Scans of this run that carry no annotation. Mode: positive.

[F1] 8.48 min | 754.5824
95.0875 5
145.1015 7
159.1189 6
184.0737 100
193.1949 7
245.2277 8
255.2138 5
257.2276 15
259.2420 9
274.2527 25
275.2391 14
276.2419 4
276.2661 11
292.2647 10
300.2906 10
556.5105 5
574.5347 6
617.5882 8

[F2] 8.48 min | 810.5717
125.0020 4
146.9844 13
184.0737 53
206.0152 5
340.3939 15
348.2883 6
384.1657 7
417.2540 4
474.3183 4
486.3618 4
501.3271 5
605.5477 6
666.4221 100
667.4255 31
668.4313 7
778.5663 4
792.5771 7
810.5611 14

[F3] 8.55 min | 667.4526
124.0873 5
182.0785 4
259.1663 4
281.1404 5
294.2071 4
331.1852 100
332.1899 18
337.2655 4
340.3932 7
387.2141 12
388.2090 4
540.0106 5
552.2855 4
622.0270 32
623.0372 4
664.7295 7
665.4652 4
667.4548 86

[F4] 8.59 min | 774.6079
184.0739 100
185.0787 4
205.1958 4
259.2427 10
260.2499 4
276.2687 21
277.2571 10
278.2566 3
282.2801 9
294.2792 25
295.2813 5
300.2901 15
410.3610 3
558.5273 3
576.5330 10
577.5314 4
594.5502 10
595.5475 4

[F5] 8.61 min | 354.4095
312.3231 10
313.3293 2
352.3556 2
352.3925 1
354.4090 100

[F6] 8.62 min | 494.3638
121.1055 10
163.1124 13
216.1021 12
225.1638 16
242.2812 13
243.1319 14
260.1281 15
270.3089 15
274.1394 9
336.3702 10
350.3474 10
369.2285 11
382.3674 30
423.3008 9
424.2896 19
452.3135 10
492.5455 19
494.3643 100

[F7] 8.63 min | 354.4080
312.3269 32
313.3299 6
314.3350 1
352.3647 1
352.3986 1
354.4093 100

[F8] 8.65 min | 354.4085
109.1046 1
125.0970 1
135.1186 1
149.1327 1
284.2910 1
312.3251 14
313.3273 2
354.4081 100

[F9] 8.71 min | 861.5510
149.0585 9
163.1127 7
208.2055 7
267.1226 11
283.0190 26
284.0237 8
415.1748 100
416.1815 28
471.2375 91
472.2355 23
527.3006 70
528.3030 18
563.2243 20
575.4980 9
581.2474 13
583.3629 7
619.2888 13
675.3559 10

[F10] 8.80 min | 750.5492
184.0753 1
496.3307 1
588.4941 1
750.5534 100

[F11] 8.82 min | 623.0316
287.9469 5
289.9417 5
331.9540 11
351.9606 10
373.9670 5
393.9716 21
395.9655 5
413.9785 14
415.9729 15
455.9878 18
457.9828 7
475.9955 20
477.9888 38
540.0063 99
541.0109 12
558.0178 32
620.7072 20
623.0317 100

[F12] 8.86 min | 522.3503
135.1176 38
183.1473 34
228.1059 31
253.0454 61
267.2709 35
270.3121 78
296.3304 51
304.1632 40
308.1185 50
310.1057 49
364.1758 41
407.2387 36
441.8194 36
519.3672 70
519.4801 43
520.3670 63
520.4818 27
520.5853 100

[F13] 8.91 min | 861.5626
243.1407 8
259.1303 8
266.0439 11
283.0197 100
284.0240 14
285.0235 11
493.2698 10
494.2682 8
539.3467 8
549.3365 16
550.3365 20
551.3488 18
567.3513 22
568.3500 17
575.5078 11
576.5097 13
623.4138 11
625.4061 9

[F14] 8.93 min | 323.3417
97.0675 6
114.1320 7
129.9910 5
143.0887 8
226.1571 6
282.3172 8
323.3419 100

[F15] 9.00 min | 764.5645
184.0740 3
496.3255 1
576.4984 1
602.5253 1
764.5677 100

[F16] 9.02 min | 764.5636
184.0734 3
334.2717 1
467.3726 1
496.3182 1
497.3164 1
576.5054 1
584.4995 1
602.5035 1
764.5653 100

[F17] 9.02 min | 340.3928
95.0903 1
98.0904 1
100.0780 1
110.0990 1
113.1111 1
114.0892 1
124.1125 1
125.1163 1
138.1297 1
242.2482 1
270.2748 2
271.2798 1
282.3177 8
283.3160 1
320.3345 3
321.3349 2
338.3419 20
340.3942 100

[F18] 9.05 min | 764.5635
96.0948 2
101.0727 2
163.1501 2
184.0744 28
185.0739 3
195.1449 2
227.1430 2
282.3251 2
299.0829 2
317.1995 3
364.3193 2
367.3045 2
368.3531 2
467.3669 4
576.4636 2
576.5087 4
762.5709 4
764.5624 100

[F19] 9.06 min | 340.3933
96.0863 4
109.1009 1
110.0943 2
111.1114 1
114.0928 1
138.1327 2
142.1179 1
144.1358 1
152.0518 1
156.1385 1
225.1985 1
256.2815 1
296.3316 3
300.2912 2
320.3296 6
321.3295 2
338.3419 33
340.3937 100

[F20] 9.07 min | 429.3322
135.1179 6
147.1159 6
149.0984 10
163.1139 16
165.0924 100
166.0953 10
175.1120 10
177.0891 19
187.1137 8
189.1268 7
191.1082 6
191.1438 8
201.1283 11
203.1034 7
205.1237 16
219.1404 7
356.3927 17
429.3338 67

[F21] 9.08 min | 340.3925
95.0887 1
96.0797 1
97.1108 1
98.0965 2
100.0805 1
107.0751 1
109.1044 2
110.1066 1
111.0837 1
142.1171 1
169.1913 1
198.1792 1
303.3010 1
320.3234 4
321.3363 2
338.1660 1
338.3338 27
340.3906 100

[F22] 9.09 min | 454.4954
187.0360 2
200.2337 4
202.1677 1
219.2127 1
228.2694 1
282.3124 5
283.3173 2
284.3401 1
300.3247 100
301.3275 23
302.3345 3
338.3789 2
356.3911 1
379.3571 1
400.4086 1
452.4253 2
452.4610 3
452.5175 55

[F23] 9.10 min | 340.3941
96.0862 1
100.0731 1
109.0992 2
111.1104 1
114.0915 1
117.0705 1
139.1148 1
146.0590 1
163.1453 1
166.0730 1
194.1742 1
210.0860 1
212.1101 1
221.2285 1
237.2245 1
320.3346 2
338.3434 32
340.3951 100

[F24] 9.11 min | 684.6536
252.2660 16
253.2659 3
254.2834 3
264.2672 33
265.2574 16
266.2524 5
270.2821 4
282.2779 100
283.2815 13
300.2886 34
301.2887 8
318.2964 6
384.3807 8
648.6186 10
649.6201 6
666.6360 34
667.6373 14
668.6660 3

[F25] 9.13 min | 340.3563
338.3406 13
340.3562 100

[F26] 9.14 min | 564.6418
95.0890 1
121.1044 1
159.1207 1
257.3027 1
281.2959 1
282.2787 3
283.2869 1
284.2934 1
284.3278 1
309.3250 1
310.3112 3
311.3177 1
312.3629 1
548.5794 2
561.5021 1
562.5171 1
562.6279 2
564.6435 100

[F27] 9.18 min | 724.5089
206.1927 37
234.2237 41
493.2572 31
495.2679 28
511.2616 38
549.3157 97
550.3150 37
551.3277 24
567.3209 50
605.3795 100
606.3880 36
607.3818 18
623.3900 49
624.3953 19
661.4416 89
662.4381 43
679.4378 72
680.4457 38

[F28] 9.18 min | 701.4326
109.1022 1
159.1175 1
163.1485 1
186.1092 1
230.0987 1
259.1723 1
260.1760 1
339.2890 1
373.0820 1
559.4793 1
600.5139 1
601.5337 1
603.5258 1
699.4016 1
699.5162 1
701.4333 100

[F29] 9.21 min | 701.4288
95.0886 4
101.0752 4
135.1242 4
177.1346 5
186.1098 8
219.1763 3
230.0987 9
259.1729 21
260.1760 5
263.2390 4
317.1610 3
340.3965 3
559.4949 3
600.5071 4
601.5200 9
699.6239 3
699.6763 4
701.4308 100

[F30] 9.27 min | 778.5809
184.0739 5
219.1733 1
348.2816 1
496.3181 1
778.5808 100

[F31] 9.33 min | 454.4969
200.2350 1
282.3154 9
283.3161 2
284.3257 2
300.3247 100
301.3274 21
302.3321 2
338.3765 1
452.5178 24

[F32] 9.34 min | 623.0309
289.9471 5
290.9286 5
291.9407 7
331.9557 15
351.9586 8
393.9709 22
395.9691 5
413.9770 13
415.9738 13
455.9884 22
475.9941 26
477.9891 33
478.9977 5
540.0056 99
541.0107 10
558.0182 32
620.7084 37
623.0322 100

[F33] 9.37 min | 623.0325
289.9419 5
311.9444 5
331.9513 14
333.9528 5
351.9580 10
373.9617 5
393.9722 22
413.9739 15
415.9757 14
455.9869 18
457.9811 8
475.9944 19
477.9881 37
540.0063 96
541.0060 12
558.0161 35
620.7056 39
623.0322 100

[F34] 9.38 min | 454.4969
282.3148 8
283.3160 2
300.3248 100
301.3289 22
302.3329 2
338.3755 1
452.5185 21

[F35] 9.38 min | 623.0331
287.9480 6
289.9424 7
290.9290 7
331.9527 13
351.9586 11
353.9563 6
393.9695 20
413.9752 15
415.9712 15
455.9866 18
457.9803 5
475.9929 17
477.9893 43
540.0056 100
541.0123 12
558.0152 37
620.7036 33
623.0338 85

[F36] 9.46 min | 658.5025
95.0910 2
165.0741 2
180.1786 2
284.2802 2
315.3029 2
322.1258 2
416.2310 4
417.2417 2
434.2462 8
544.3553 3
546.3753 23
547.3753 13
548.3732 2
548.4007 2
655.4884 3
655.5504 3
656.4867 5
658.5009 100

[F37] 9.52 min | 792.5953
124.1102 21
147.1172 19
184.0708 100
185.0796 23
202.1340 22
211.0948 23
215.1481 25
263.2484 18
285.2214 21
313.2606 19
331.1267 25
362.2987 21
482.2736 19
522.4380 20
552.2974 18
605.5291 20
774.5729 18
789.5062 18

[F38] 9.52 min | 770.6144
107.0871 13
119.0809 9
149.1351 10
184.0705 41
219.1686 38
262.2485 100
263.2570 19
273.2555 9
276.2600 17
281.2603 9
290.2780 47
291.2831 24
300.2886 15
474.2944 12
560.5353 10
572.5330 20
573.5184 16
590.5431 10

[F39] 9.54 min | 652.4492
249.0332 2
267.0435 6
327.0821 2
383.1383 13
384.1425 4
439.2043 40
440.2064 9
495.2648 100
496.2679 33
497.2726 3
551.3273 57
552.3323 19
553.3317 4
607.3876 19
608.3935 9
648.7302 5
649.7406 9
650.7347 3

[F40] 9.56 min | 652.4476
123.1174 8
267.0385 28
310.3054 7
383.1383 16
384.1325 8
439.2032 32
440.2155 15
441.2043 7
495.2610 100
496.2681 38
497.2785 8
551.3260 60
552.3247 19
607.3818 18
648.7358 23
649.7340 55
650.4213 9
650.7449 28

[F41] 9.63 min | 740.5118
95.0864 5
109.1005 7
119.0848 4
121.0984 5
123.1160 8
133.0981 4
137.1317 6
147.1178 5
153.1259 4
175.1475 6
245.2257 7
263.2349 17
306.2761 12
337.2712 6
338.2714 6
599.5001 100
600.5048 52
601.5101 9

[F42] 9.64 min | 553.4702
125.0861 2
147.0507 2
223.0643 4
241.1065 2
254.2495 2
264.2646 2
282.3042 2
296.2807 2
296.3307 11
327.1355 2
333.3336 2
385.2903 3
396.4313 2
508.5533 2
550.5904 14
551.4838 3
551.6135 10
553.4765 100

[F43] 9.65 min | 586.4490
282.1619 2
306.1212 5
342.2091 2
362.1833 14
363.1867 3
418.2462 45
419.2469 12
420.2408 2
474.3089 100
475.3129 33
476.3173 5
530.3746 26
531.3755 11
532.3745 2

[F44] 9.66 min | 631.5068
282.1628 1
306.1226 2
324.2175 2
362.1849 5
418.2504 22
419.2551 5
474.3127 100
475.3186 28
476.3207 5
530.3787 68
531.2774 1
531.3827 31
532.3769 5
586.4408 36
587.4426 17
588.4489 4

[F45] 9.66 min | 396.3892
198.2131 2
226.2427 2
244.2562 5
254.2752 2
272.2997 5
282.3107 7
296.3217 4
310.3383 100
311.3405 15
312.3488 4
326.3340 2
328.3506 12
336.3609 3
340.3510 4
352.3317 2
354.3668 17
355.3660 5
394.3908 7

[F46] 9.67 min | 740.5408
95.0806 5
109.0991 3
121.0968 3
123.1132 6
133.0987 4
135.1133 4
137.1306 3
161.1278 4
164.0015 3
175.1463 3
245.2176 4
263.2327 16
306.2755 11
307.2799 4
337.2700 9
599.4987 100
600.5020 44
601.5039 12

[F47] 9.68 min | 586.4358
123.1186 2
226.0975 4
306.1244 4
362.1879 24
363.1905 6
418.2524 56
419.2535 15
420.2561 3
474.3152 100
475.3168 38
476.2707 2
476.3198 7
530.3732 27
531.3804 13
532.3843 3
584.5135 2
584.5452 3
586.4335 9

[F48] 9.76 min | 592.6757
133.0901 1
193.0096 1
282.3143 1
284.2876 1
284.3291 2
285.3212 1
305.1344 1
309.3240 1
310.3076 5
311.3135 1
327.3430 1
338.3820 1
340.3949 1
341.4000 1
356.3858 2
357.3912 1
590.6588 6
592.6724 100

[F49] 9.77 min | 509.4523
254.2432 1
256.2690 1
256.3001 2
267.2643 1
284.3304 2
316.2979 1
338.3684 1
341.2612 2
356.3864 4
357.3923 1
491.5372 1
506.5717 1
507.5709 1
509.4534 100

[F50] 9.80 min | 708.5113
363.1686 8
383.1379 14
384.1364 4
419.2336 6
439.2007 55
440.2045 17
441.2078 5
475.2990 4
495.2633 86
496.2672 33
551.3261 100
552.3278 36
553.3257 9
607.3876 69
608.3896 22
609.3999 10
663.4483 10
664.4409 7

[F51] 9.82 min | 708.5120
363.1711 7
383.1401 10
384.1452 3
419.2327 4
439.2006 56
440.2046 19
441.2081 3
495.2644 93
496.2713 28
497.2689 3
551.3277 100
552.3313 35
553.3297 6
607.3892 46
608.3948 25
609.3893 6
663.4534 13
664.4562 8

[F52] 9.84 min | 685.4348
125.0664 1
165.1638 1
221.0440 2
224.1603 1
239.0536 1
367.1443 1
417.3142 3
418.3042 1
423.2049 3
424.2072 1
497.2760 2
573.3012 4
574.3146 2
577.3818 2
629.3705 14
630.3757 7
683.4213 1
685.4355 100

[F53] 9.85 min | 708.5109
377.3260 3
383.1395 12
407.2885 3
439.2003 48
440.2010 15
441.2076 4
495.2647 91
496.2655 19
497.2748 5
551.2327 3
551.3282 100
552.3315 30
553.3353 5
607.3871 54
608.3932 16
609.3990 5
663.4509 14
664.4549 5

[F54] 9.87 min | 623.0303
289.9438 11
292.9226 8
300.3212 12
331.9536 14
351.9633 15
353.9561 10
393.9684 23
413.9784 16
415.9702 11
455.9852 23
475.9930 14
476.9918 8
477.9870 33
540.0049 95
541.0085 11
558.0197 28
620.7056 81
623.0327 100

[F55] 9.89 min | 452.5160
112.1194 2
144.1767 2
172.2050 1
191.1757 1
200.2370 2
201.2340 1
268.2919 1
282.3123 5
285.3332 2
300.3242 34
301.3246 4
320.3244 1
338.3729 4
341.3899 1
356.3953 2
452.5153 100

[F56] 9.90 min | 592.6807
108.0786 4
133.1064 5
161.1305 5
219.2119 5
247.2434 6
259.2381 13
276.2659 100
277.2651 14
282.2772 6
284.3397 5
294.2761 18
300.2868 19
310.3031 7
340.4058 6
356.3857 6
366.3272 5
396.3420 5
590.6618 15

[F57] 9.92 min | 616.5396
107.0879 82
121.0414 74
136.0391 69
155.0860 65
155.1558 100
179.0678 78
199.1493 85
247.1635 77
250.1242 77
284.1932 91
334.2858 72
382.3554 77
424.2523 100
514.4137 75
571.4797 75
596.5993 68

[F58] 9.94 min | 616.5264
109.1062 8
119.0872 7
123.1190 9
131.0812 5
201.1296 6
207.1364 6
213.1636 6
221.1383 6
235.2382 6
247.1456 6
250.1260 5
267.2711 7
278.2492 6
403.1696 6
569.4647 7
571.4887 8
613.5363 13
616.5224 100

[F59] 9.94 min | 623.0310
300.3262 11
301.3225 7
331.9507 7
351.9602 12
373.9667 7
393.9695 14
395.9651 7
413.9752 14
415.9726 15
455.9835 19
457.9768 9
475.9962 14
477.9888 38
540.0035 100
540.9912 9
558.0124 34
620.7038 87
623.0316 70

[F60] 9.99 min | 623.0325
300.3253 22
331.9586 13
333.9523 8
351.9684 9
353.9572 12
393.9703 21
413.9879 9
415.9743 22
455.9934 10
457.9819 8
475.9930 21
477.9918 46
478.9894 9
540.0103 66
541.0083 13
558.0130 28
620.7037 99
623.0329 100

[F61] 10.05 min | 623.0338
269.9379 7
290.9318 6
300.2839 7
300.3300 11
329.9618 7
331.9516 14
351.9582 19
393.9700 25
413.9761 12
415.9735 12
455.9862 21
475.9899 18
477.9921 42
540.0048 100
541.0128 9
558.0200 34
620.7031 91
623.0308 88

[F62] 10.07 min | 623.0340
289.9467 14
300.3248 17
329.9495 7
351.9617 10
393.9695 25
413.9755 19
415.9730 16
416.9528 7
455.9889 22
475.9941 25
476.9982 8
477.9912 40
540.0048 100
541.0025 9
558.0173 31
559.0161 9
620.7048 64
623.0338 77

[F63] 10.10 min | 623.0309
269.9441 10
292.9200 9
300.3266 23
351.9576 14
393.9734 21
413.9776 14
415.9630 15
416.9649 10
455.9972 24
475.9963 13
477.9874 46
540.0069 82
541.0153 9
558.0182 35
604.6398 13
620.6237 10
620.7046 95
623.0335 100

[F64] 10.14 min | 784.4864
124.0897 7
124.9367 6
167.9814 22
184.0711 26
185.9926 15
207.9932 8
325.2096 21
439.2220 15
461.2201 5
504.2461 23
505.2453 9
551.3152 4
575.4997 7
599.5019 7
607.3964 4
736.5363 4
740.4276 5
784.4847 100

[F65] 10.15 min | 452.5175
126.0858 3
154.1216 3
200.2328 4
213.1227 2
217.1012 3
217.2082 2
240.1451 2
249.0948 2
282.3196 5
284.2898 3
284.3294 5
300.3234 25
301.3253 3
322.3529 2
338.3754 4
350.3808 3
356.3866 4
452.5182 100

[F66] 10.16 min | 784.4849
123.0925 17
124.0878 100
125.0836 7
167.9814 20
184.0732 24
185.9896 11
325.2152 19
439.2219 17
495.2619 16
496.2686 5
504.2433 22
551.3266 13
552.3167 7
575.5003 8
607.3883 23
663.4568 13
664.4590 7
784.4801 86

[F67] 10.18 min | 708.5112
383.1425 2
439.2041 16
440.2083 4
495.2656 86
496.2685 25
497.2737 5
551.3276 100
552.3312 34
553.3349 7
607.3898 90
608.3930 34
609.3969 9
663.4523 57
664.4557 26
665.4598 7
708.5093 1

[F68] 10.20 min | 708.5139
363.1714 1
383.1403 3
439.2042 18
440.2061 4
495.2671 92
496.2697 29
497.2725 5
551.3283 100
552.3337 37
553.3374 7
607.3920 79
608.3979 30
609.3985 7
663.4564 44
664.4591 19
665.4652 5

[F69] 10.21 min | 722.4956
383.1371 1
439.2051 12
440.2053 2
495.2674 54
496.2719 14
497.2755 2
551.3304 51
552.3351 15
553.3370 4
607.3935 40
608.3961 19
609.3991 4
663.4583 22
664.4637 10
665.4714 2
685.4372 100
686.4379 4
703.4580 1

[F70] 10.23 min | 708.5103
363.1734 1
383.1441 2
439.2039 17
440.2080 5
495.2666 91
496.2695 28
497.2756 5
551.3281 100
552.2659 1
552.3339 34
553.3341 8
607.3918 86
608.3956 35
609.3989 8
663.4534 52
664.4592 23
665.4631 6
708.5161 2

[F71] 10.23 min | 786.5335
122.0990 4
123.0941 12
124.0891 100
125.0870 13
126.0847 2
127.0903 2
184.0724 4
439.2079 2
495.2624 14
496.2714 4
551.3251 11
552.3229 6
607.3816 16
608.3872 6
663.4332 10
664.4187 2
664.4467 3
784.4625 2

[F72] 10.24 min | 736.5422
113.1005 8
120.9680 13
164.0112 44
175.1396 9
263.2396 12
337.2667 8
495.2650 12
496.2678 11
551.3255 20
552.3298 15
573.4911 26
574.5035 9
595.4697 14
599.5120 100
607.3832 19
608.4061 10
663.4163 8
693.4418 14

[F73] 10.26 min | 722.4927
439.2034 8
440.2011 2
495.2644 35
496.2690 9
497.2696 2
551.3282 34
552.3294 10
553.3337 2
607.3893 24
608.3934 10
609.3961 2
663.4518 12
664.4559 6
665.4589 1
685.4346 100
686.4386 5
703.4432 2

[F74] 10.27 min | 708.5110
383.1407 3
439.2026 22
440.2047 5
495.2652 100
496.2693 31
497.2693 5
551.3273 95
552.3311 33
553.3344 6
607.3901 72
608.3932 29
609.3956 7
663.4531 39
664.4557 19
665.4612 4

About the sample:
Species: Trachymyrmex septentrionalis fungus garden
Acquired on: maXis
Sample: extract: dichloromethane:methanol 2:1; material: fungus garden; method: C18 reversed phase, ESI positive, maXis Q-TOF
Data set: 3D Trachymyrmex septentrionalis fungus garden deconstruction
